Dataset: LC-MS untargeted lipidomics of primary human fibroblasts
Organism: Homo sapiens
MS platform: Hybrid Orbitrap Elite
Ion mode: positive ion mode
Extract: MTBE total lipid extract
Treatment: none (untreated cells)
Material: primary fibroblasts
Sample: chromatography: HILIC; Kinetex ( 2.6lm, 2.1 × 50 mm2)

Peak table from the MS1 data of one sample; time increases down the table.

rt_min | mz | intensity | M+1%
5.07 | 858.101 | 1.0e4 | -
5.07 | 380.337 | 6.2e3 | -
5.07 | 279.232 | 5.6e3 | -
5.07 | 486.342 | 5.2e3 | -
5.07 | 455.348 | 4.8e3 | -
5.07 | 430.352 | 3.9e3 | -
5.08 | 704.522 | 1.2e4 | -
5.08 | 577.744 | 9.3e3 | -
5.08 | 350.326 | 7.9e3 | -
5.08 | 329.193 | 6.3e3 | -
5.08 | 340.212 | 5.9e3 | -
5.08 | 283.175 | 5.5e3 | -
5.08 | 667.643 | 4.6e3 | -
5.08 | 857.599 | 4.4e3 | -
5.10 | 312.920 | 1.0e4 | -
5.10 | 212.118 | 7.5e3 | -
5.10 | 344.228 | 6.9e3 | -
5.10 | 312.238 | 6.9e3 | -
5.10 | 470.347 | 4.6e3 | -
5.11 | 262.253 | 6.5e3 | -
5.11 | 312.165 | 5.2e3 | -
5.12 | 206.243 | 1.0e4 | -
5.12 | 228.269 | 8.2e3 | -
5.12 | 287.077 | 7.0e3 | -
5.12 | 201.112 | 4.5e3 | -
5.12 | 255.196 | 4.2e3 | -
5.12 | 206.846 | 3.6e3 | -
5.14 | 536.165 | 1.1e4 | -
5.14 | 228.196 | 9.1e3 | -
5.14 | 445.288 | 6.9e3 | -
5.14 | 343.924 | 6.2e3 | -
5.14 | 452.394 | 5.3e3 | -
5.14 | 301.060 | 5.2e3 | -
5.14 | 402.094 | 4.7e3 | -
5.14 | 427.316 | 2.4e3 | -
5.15 | 344.035 | 5.3e3 | -
5.15 | 612.181 | 4.2e3 | -
5.15 | 472.326 | 3.6e3 | -
5.16 | 249.206 | 8.3e3 | -
5.16 | 737.440 | 7.5e3 | -
5.16 | 490.286 | 7.3e3 | -
5.16 | 512.415 | 6.5e3 | -
5.16 | 591.364 | 6.2e3 | -
5.16 | 297.242 | 5.5e3 | -
5.16 | 437.345 | 5.3e3 | -
5.16 | 387.058 | 5.3e3 | -
5.16 | 282.279 | 4.8e3 | -
5.16 | 374.290 | 4.4e3 | -
5.18 | 382.927 | 5.6e3 | -
5.18 | 686.202 | 4.8e3 | -
5.18 | 570.458 | 3.8e3 | -
5.19 | 233.065 | 8.9e3 | -
5.19 | 252.973 | 8.2e3 | -
5.19 | 259.152 | 5.5e3 | -
5.19 | 302.898 | 4.2e3 | -
5.19 | 253.216 | 4.0e3 | -
5.19 | 234.134 | 3.4e3 | -
5.20 | 396.314 | 8.6e3 | -
5.20 | 663.454 | 8.4e3 | -
5.20 | 880.114 | 7.8e3 | -
5.20 | 313.237 | 7.0e3 | -
5.20 | 393.291 | 6.3e3 | -
5.20 | 212.939 | 5.0e3 | -
5.20 | 235.000 | 5.0e3 | -
5.20 | 484.363 | 3.5e3 | -
5.22 | 427.378 | 6.8e3 | -
5.22 | 304.300 | 6.3e3 | -
5.22 | 496.421 | 4.8e3 | -
5.22 | 556.441 | 4.8e3 | -
5.22 | 834.238 | 4.7e3 | -
5.23 | 295.212 | 1.0e4 | -
5.23 | 432.280 | 7.6e3 | -
5.23 | 639.611 | 6.5e3 | -
5.23 | 235.154 | 6.0e3 | -
5.23 | 284.207 | 5.4e3 | -
5.23 | 407.056 | 5.1e3 | -
5.23 | 251.201 | 4.9e3 | -
5.23 | 204.123 | 4.4e3 | -
5.23 | 271.227 | 4.3e3 | -
5.23 | 352.306 | 4.0e3 | -
5.23 | 513.838 | 3.9e3 | -
5.25 | 248.238 | 5.5e3 | -
5.25 | 340.212 | 4.5e3 | -
5.25 | 314.916 | 2.3e3 | -
5.26 | 467.301 | 1.2e4 | 49
5.26 | 228.196 | 8.9e3 | -
5.26 | 420.319 | 7.5e3 | -
5.26 | 209.139 | 6.3e3 | -
5.26 | 430.316 | 5.8e3 | -
5.26 | 262.253 | 4.9e3 | -
5.26 | 244.191 | 4.9e3 | -
5.26 | 441.332 | 4.9e3 | -
5.26 | 323.953 | 4.1e3 | -
5.27 | 222.149 | 5.9e3 | -
5.27 | 470.384 | 4.1e3 | -
5.29 | 289.140 | 7.2e3 | -
5.29 | 664.623 | 6.8e3 | -
5.29 | 386.327 | 5.4e3 | -
5.29 | 537.535 | 5.3e3 | -
5.29 | 223.170 | 4.7e3 | -
